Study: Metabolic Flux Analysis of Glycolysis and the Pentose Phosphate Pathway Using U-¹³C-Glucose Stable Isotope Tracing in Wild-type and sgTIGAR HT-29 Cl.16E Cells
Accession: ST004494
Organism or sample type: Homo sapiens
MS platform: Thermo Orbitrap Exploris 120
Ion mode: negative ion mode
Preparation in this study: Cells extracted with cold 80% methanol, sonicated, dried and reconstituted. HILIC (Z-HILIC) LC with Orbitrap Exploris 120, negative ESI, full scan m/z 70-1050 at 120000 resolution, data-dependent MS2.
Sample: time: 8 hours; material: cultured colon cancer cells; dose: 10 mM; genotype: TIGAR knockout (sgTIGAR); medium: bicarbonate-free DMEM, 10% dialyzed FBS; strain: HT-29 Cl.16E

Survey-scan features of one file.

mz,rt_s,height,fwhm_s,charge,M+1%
101.061,2,2.4e5,2,-,-
168.989,2,1.2e6,2,-,-
112.052,3,3.8e5,3,-,-
162.839,3,3.2e5,1,-,-
187.861,3,3.8e5,1,-,-
187.861,4,4.3e5,4,-,-
162.839,4,4.3e5,4,-,-
160.842,4,4.1e5,6,-,-
143.865,4,2.1e5,3,-,-
232.975,4,7.6e5,8,-,-
141.868,4,3.1e5,2,-,-
189.858,4,2.8e5,6,-,-
234.976,4,2.4e5,8,-,-
168.989,5,1.2e6,4,-,-
119.947,5,4.3e5,1,-,-
116.929,6,4.0e5,1,-,-
141.868,6,2.0e5,6,-,-
112.052,6,4.0e5,2,-,-
73.030,7,3.3e5,4,-,-
101.061,7,2.3e5,3,1,5
162.839,8,2.4e5,8,-,-
119.947,9,4.6e5,5,-,-
112.052,9,4.1e5,4,-,-
116.929,9,3.9e5,2,-,-
119.947,10,4.8e5,2,-,-
86.000,10,2.3e5,2,-,-
73.030,10,3.1e5,3,-,-
201.025,10,2.5e5,7,-,-
112.052,11,3.6e5,1,-,-
112.052,12,3.9e5,3,-,-
119.947,13,4.4e5,3,-,-
168.989,14,1.2e6,5,-,-
101.061,14,2.6e5,3,-,-
112.052,15,4.0e5,4,-,-
201.025,16,2.2e5,2,-,-
116.929,16,4.4e5,7,-,-
119.947,16,4.3e5,3,-,-
119.947,17,4.4e5,2,-,-
101.061,17,2.2e5,2,-,-
201.025,18,2.2e5,1,-,-
119.947,19,3.8e5,2,-,-
915.599,20,9.4e5,2,1,55
666.060,20,5.4e5,2,1,41
773.588,20,3.0e5,2,-,-
243.899,20,2.9e5,1,-,-
555.384,20,2.3e5,2,-,-
607.070,20,1.8e6,2,1,31
655.422,20,1.5e6,2,1,49
425.306,20,1.4e6,2,1,32
585.329,20,1.0e6,1,1,32
564.344,20,1.0e6,1,1,35
611.063,20,5.4e5,2,-,-
461.015,20,3.1e5,2,-,-
711.448,20,2.4e5,1,-,-
209.949,20,2.1e5,2,-,-
165.041,20,1.3e6,2,-,-
623.065,20,1.1e6,2,1,32
661.439,20,1.0e6,2,1,48
555.286,20,9.4e5,2,1,35
149.010,20,8.1e5,2,-,-
822.932,20,8.0e5,2,-,-
463.012,20,5.2e5,1,-,-
436.952,20,4.8e5,2,-,-
988.918,20,3.8e5,2,-,-
404.988,20,3.5e5,1,-,-
402.991,20,3.3e5,2,-,-
534.263,20,3.3e5,2,-,-
461.364,20,2.9e5,1,-,-
659.166,20,2.7e5,2,-,-
595.153,20,2.3e5,1,-,-
429.051,20,2.2e5,1,-,-
457.296,20,2.2e5,1,-,-
677.433,20,2.0e5,2,-,-
400.994,20,1.9e5,1,-,-
449.135,21,1.7e6,2,1,29
862.445,21,1.3e6,2,1,66
558.260,21,1.2e6,2,1,30
567.286,21,9.5e5,2,1,38
656.947,21,9.3e5,2,-,-
297.047,21,9.0e5,3,-,-
373.045,21,8.4e5,4,-,-
626.039,21,6.9e5,1,-,-
375.185,21,6.3e5,2,-,-
313.078,21,6.0e5,3,-,-
325.217,21,6.0e5,2,-,-
628.036,21,4.8e5,2,-,-
718.417,21,4.3e5,1,-,-
457.251,21,4.2e5,2,-,-
470.258,21,4.2e5,2,-,-
447.120,21,4.0e5,2,-,-
498.970,21,3.7e5,1,-,-
359.154,21,3.3e5,2,-,-
463.379,21,3.2e5,3,-,-
438.949,21,3.1e5,1,-,-
627.058,21,3.0e5,2,-,-
494.121,21,2.7e5,2,-,-
291.091,21,2.6e5,2,-,-
612.956,21,2.4e5,1,-,-
678.386,21,2.4e5,1,-,-
630.033,21,2.4e5,2,-,-
431.048,21,2.2e5,2,-,-
383.110,21,2.1e5,1,-,-
91.022,21,1.4e6,2,-,-
242.176,21,1.2e6,2,1,22
402.135,21,1.0e6,2,1,34
507.288,21,8.1e5,1,-,-
393.278,21,6.2e5,2,-,-
447.064,21,6.0e5,2,1,31
468.970,21,5.5e5,2,-,-
302.165,21,4.5e5,1,-,-
225.008,21,4.1e5,2,-,-
415.307,21,3.4e5,1,-,-
162.839,21,3.2e5,2,-,-
518.967,21,3.0e5,1,-,-
298.130,21,2.9e5,2,-,-
291.197,21,2.9e5,1,-,-
74.991,21,2.8e5,1,-,-
277.166,21,2.6e5,1,-,-
116.072,21,1.8e5,1,-,-
183.139,21,1.8e5,2,-,-
410.222,21,1.3e6,2,-,-
359.165,21,8.5e5,3,-,-
791.487,21,8.0e5,3,-,-
865.503,21,7.9e5,2,1,65
299.026,21,7.4e5,2,-,-
457.227,21,6.5e5,1,-,-
429.195,21,6.5e5,2,-,-
112.052,21,6.2e5,38,-,-
451.151,21,5.2e5,1,-,-
437.241,21,5.1e5,1,-,-
550.282,21,4.6e5,2,-,-
395.262,21,4.0e5,1,-,-
412.192,21,3.8e5,2,-,-
878.440,21,3.1e5,1,-,-
626.511,21,2.8e5,1,-,-
210.158,21,2.4e5,2,-,-
371.066,21,2.1e5,2,-,-
911.346,22,1.6e6,2,1,58
899.346,22,1.4e6,2,1,52
116.929,22,1.1e6,4,-,-
367.231,22,7.4e5,2,-,-
381.247,22,6.7e5,2,-,-
490.961,22,6.4e5,2,-,-
413.197,22,6.3e5,3,-,-
353.216,22,5.9e5,2,-,-
424.178,22,5.5e5,1,-,-
425.056,22,3.9e5,2,-,-
412.219,22,3.5e5,2,-,-
459.231,22,3.3e5,2,-,-
158.939,22,2.6e5,3,-,-
309.280,22,1.5e6,3,-,-
773.534,22,1.1e6,3,1,44
186.114,22,1.0e6,2,-,-
492.046,22,1.0e6,2,-,-
395.244,22,8.2e5,3,-,-
378.157,22,7.6e5,1,-,-
697.469,22,7.0e5,2,-,-
368.977,22,6.5e5,2,-,-
793.501,22,6.1e5,2,-,-
421.203,22,5.5e5,2,-,-
407.187,22,5.5e5,1,-,-
447.271,22,4.9e5,2,-,-
420.145,22,4.9e5,2,-,-
345.150,22,4.7e5,1,-,-
360.169,22,4.1e5,2,-,-
201.025,22,3.9e5,4,-,-
126.905,22,3.8e5,2,-,-
427.054,22,3.7e5,2,-,-
413.338,22,3.4e5,2,-,-
367.358,22,2.5e5,2,-,-
658.516,22,1.3e6,2,-,-
765.264,22,1.1e6,2,1,43
157.123,22,7.6e5,3,-,-
350.125,22,7.4e5,2,-,-
167.144,22,6.9e5,2,-,-
472.056,22,6.0e5,2,-,-
297.280,22,5.6e5,3,-,-
611.525,22,4.9e5,2,-,-
240.059,22,3.5e5,3,-,-
86.000,22,3.4e5,11,-,-
294.178,22,3.2e5,1,-,-
751.248,22,1.6e6,2,1,48
223.134,22,1.5e6,2,-,-
224.028,22,1.2e6,4,-,-
745.502,22,1.2e6,3,-,-
719.243,22,1.0e6,2,1,65
480.287,22,9.5e5,2,-,-
418.973,22,7.5e5,2,-,-
656.501,22,6.7e5,2,-,-
717.471,22,6.7e5,2,-,-
295.264,22,5.5e5,3,-,-
297.311,22,4.9e5,3,-,-
309.174,22,4.6e5,3,-,-
313.175,22,4.5e5,3,-,-
381.232,22,3.3e5,1,-,-
471.062,23,1.3e6,3,-,-
669.437,23,1.1e6,2,1,46
134.895,23,9.6e5,3,-,-
685.290,23,8.8e5,2,-,-
318.980,23,6.2e5,2,-,-
679.281,23,5.4e5,2,-,-
73.030,23,4.9e5,34,-,-
739.229,23,4.6e5,2,-,-
640.400,23,4.6e5,2,-,-
379.226,23,2.7e5,2,-,-
70.816,23,2.6e5,2,-,-
630.485,23,1.2e6,2,1,37
266.147,23,1.1e6,2,-,-
737.232,23,1.0e6,2,-,-
850.597,23,8.2e5,3,1,56
187.098,23,7.8e5,3,-,-
298.072,23,7.2e5,3,-,-
393.172,23,4.4e5,3,-,-
183.012,23,4.0e5,2,-,-
85.004,23,3.1e5,6,-,-
585.510,23,1.9e6,2,1,29
200.012,23,1.4e6,2,-,-
341.270,23,1.2e6,3,-,-
269.280,23,1.1e6,1,-,-
347.203,23,1.1e6,2,-,-
90.010,23,9.3e5,1,-,-
830.625,23,8.5e5,5,-,-
607.182,23,4.6e5,4,-,-
255.510,23,2.3e5,2,-,-
299.202,23,1.5e6,3,-,-
171.103,23,1.2e6,3,-,-
201.071,23,1.2e6,4,-,-
91.030,23,1.2e6,1,-,-
158.061,23,1.1e6,1,-,-
864.576,23,1.0e6,4,1,52
847.617,23,1.0e6,5,-,-
533.455,23,8.8e5,2,-,-
561.486,23,8.6e5,2,-,-
277.217,23,8.0e5,4,-,-
353.200,23,6.3e5,3,-,-
149.061,23,5.8e5,3,-,-
203.074,23,5.4e5,4,-,-
271.287,23,5.4e5,4,-,-
852.612,23,5.2e5,3,-,-
835.642,23,4.9e5,4,-,-
251.202,23,4.3e5,4,-,-
166.051,23,3.9e5,1,-,-
381.134,23,3.4e5,3,-,-
295.296,23,3.1e5,4,-,-
838.560,24,8.8e5,4,-,-
267.273,24,8.7e5,2,-,-
799.561,24,7.9e5,3,-,-
765.542,24,7.8e5,5,-,-
830.592,24,7.5e5,5,-,-
774.544,24,7.5e5,3,-,-
307.264,24,7.3e5,3,-,-
827.593,24,5.5e5,3,-,-
779.588,24,4.9e5,4,-,-
321.220,24,3.9e5,2,-,-
293.289,24,3.9e5,2,-,-
263.260,24,3.7e5,2,-,-
776.581,24,1.9e6,5,-,-
168.989,24,1.7e6,7,-,-
802.597,24,1.6e6,5,1,80
814.561,24,1.4e6,5,-,-
842.592,24,1.3e6,4,1,63
800.583,24,6.7e5,5,1,74
805.576,24,5.5e5,5,-,-
748.550,24,5.2e5,5,-,-
149.010,24,5.1e5,1,-,-
653.265,24,4.2e5,2,-,-
801.587,24,4.2e5,3,-,-
357.150,24,1.9e6,4,-,-
722.514,24,1.6e6,4,1,57
165.041,24,1.0e6,2,-,-
846.613,24,9.7e5,5,-,-
840.576,24,8.9e5,4,1,48
422.327,24,8.1e5,3,-,-
736.513,24,7.3e5,4,-,-
866.591,24,6.8e5,5,-,-
353.210,24,6.6e5,4,-,-
335.220,24,5.8e5,3,-,-
775.571,24,5.7e5,5,-,-
90.731,24,5.0e5,3,-,-
803.564,24,4.9e5,2,-,-
152.035,24,4.5e5,1,-,-
237.117,24,4.4e5,1,-,-
809.624,24,4.3e5,4,-,-
300.088,24,4.1e5,2,-,-
826.595,24,2.9e5,2,-,-
822.566,24,2.5e5,5,-,-
309.205,25,1.1e6,2,-,-
766.541,25,7.3e5,2,-,-
833.635,25,7.1e5,4,-,-
277.145,25,6.9e5,3,-,-
736.492,25,6.4e5,3,-,-
831.628,25,5.9e5,6,-,-
734.477,25,3.4e5,4,-,-
824.580,25,3.3e5,4,-,-
212.075,25,3.1e5,2,-,-
87.617,25,3.0e5,3,-,-
778.559,25,2.8e5,3,-,-
748.528,25,1.6e6,4,1,41
762.508,25,1.4e6,4,1,42
295.228,25,7.7e5,4,-,-
239.202,25,7.2e5,4,-,-
357.266,25,7.0e5,3,-,-
299.026,25,6.7e5,3,-,-
815.563,25,5.9e5,4,-,-
237.186,25,5.0e5,3,-,-
340.210,25,4.8e5,4,-,-
237.235,25,3.5e5,2,-,-
798.585,25,3.3e5,1,-,-
700.528,25,3.1e5,2,-,-
891.594,25,2.7e5,2,-,-
295.138,25,2.4e5,2,-,-
714.508,25,1.3e6,4,1,49
777.583,25,1.1e6,4,-,-
774.567,25,9.8e5,5,-,-
804.577,25,9.1e5,5,-,-
217.976,25,7.3e5,1,-,-
223.170,25,6.1e5,5,-,-
112.986,25,6.1e5,5,-,-
248.973,25,5.3e5,3,-,-
319.228,25,4.3e5,2,-,-
358.153,25,4.2e5,4,-,-
771.529,25,3.4e5,2,-,-
358.242,25,3.2e5,3,-,-
833.602,25,2.8e5,1,-,-
195.139,25,1.7e6,2,1,11
239.129,25,1.3e6,2,-,-
135.045,25,1.2e6,2,-,-
805.610,25,1.1e6,5,1,72
776.544,25,8.8e5,6,1,40
349.144,25,8.8e5,2,-,-
821.597,25,7.9e5,5,1,41
742.539,25,7.4e5,4,-,-
832.632,25,4.9e5,5,-,-
828.615,25,4.8e5,4,-,-
773.545,25,4.6e5,4,-,-
772.529,25,4.4e5,2,-,-
87.841,25,4.3e5,3,-,-
829.618,25,4.2e5,5,-,-
672.497,25,3.0e5,3,-,-
698.513,25,3.0e5,1,-,-
737.495,25,2.8e5,1,-,-
345.243,25,2.5e5,2,-,-
534.284,25,2.2e5,1,-,-
151.040,26,9.3e5,2,-,-
144.046,26,6.0e5,1,-,-
101.061,26,4.3e5,30,-,-
283.228,26,3.7e5,3,-,-
898.579,26,3.7e5,4,-,-
293.212,26,3.5e5,3,-,-
775.548,26,3.3e5,2,-,-
688.493,26,3.2e5,5,-,-
232.975,26,2.4e5,16,-,-
419.239,26,2.3e5,2,-,-
799.587,26,2.1e5,4,-,-
837.549,26,2.1e5,2,-,-
821.664,26,1.8e5,2,-,-
168.989,26,1.7e6,2,-,-
350.216,26,2.9e5,4,-,-
201.025,26,2.8e5,4,-,-
138.020,26,1.6e6,2,-,-
314.216,26,6.5e5,3,-,-
686.476,26,3.9e5,5,-,-
224.056,26,3.6e5,2,-,-
207.139,26,3.3e5,4,-,-
121.030,26,1.4e6,1,-,-
211.170,26,9.7e5,2,1,26
94.005,26,5.3e5,1,-,-
281.173,26,5.3e5,2,-,-
255.197,26,3.9e5,2,-,-
90.731,26,3.6e5,4,-,-
537.364,26,3.6e5,2,-,-
716.523,26,3.4e5,3,-,-
708.446,26,3.3e5,4,-,-
410.235,26,3.0e5,3,-,-
351.124,26,2.0e5,1,-,-
314.103,26,1.9e5,2,-,-
770.556,26,1.8e5,3,-,-
413.209,27,4.0e5,3,-,-
285.134,27,3.7e5,2,-,-
257.212,27,2.4e5,4,-,-
151.076,27,1.9e5,2,-,-
154.947,27,1.9e5,67,-,-
311.223,27,5.0e5,4,-,-
328.119,27,4.1e5,2,-,-
734.460,27,1.8e5,5,-,-
85.004,27,6.7e5,1,-,-
300.200,27,2.0e5,3,-,-
197.155,28,1.1e6,4,-,-
277.145,28,8.2e5,2,1,16
241.181,28,3.3e5,2,-,-
84.991,28,2.6e5,2,-,-
641.091,28,2.0e5,182,-,-
251.129,28,2.0e5,2,-,-
230.997,28,7.3e5,1,-,-
249.150,28,4.3e5,3,-,-
183.005,28,1.1e6,1,-,-
182.009,28,4.0e5,1,-,-
313.239,28,4.0e5,5,1,21
872.563,28,2.9e5,5,-,-
733.550,28,2.7e5,5,-,-
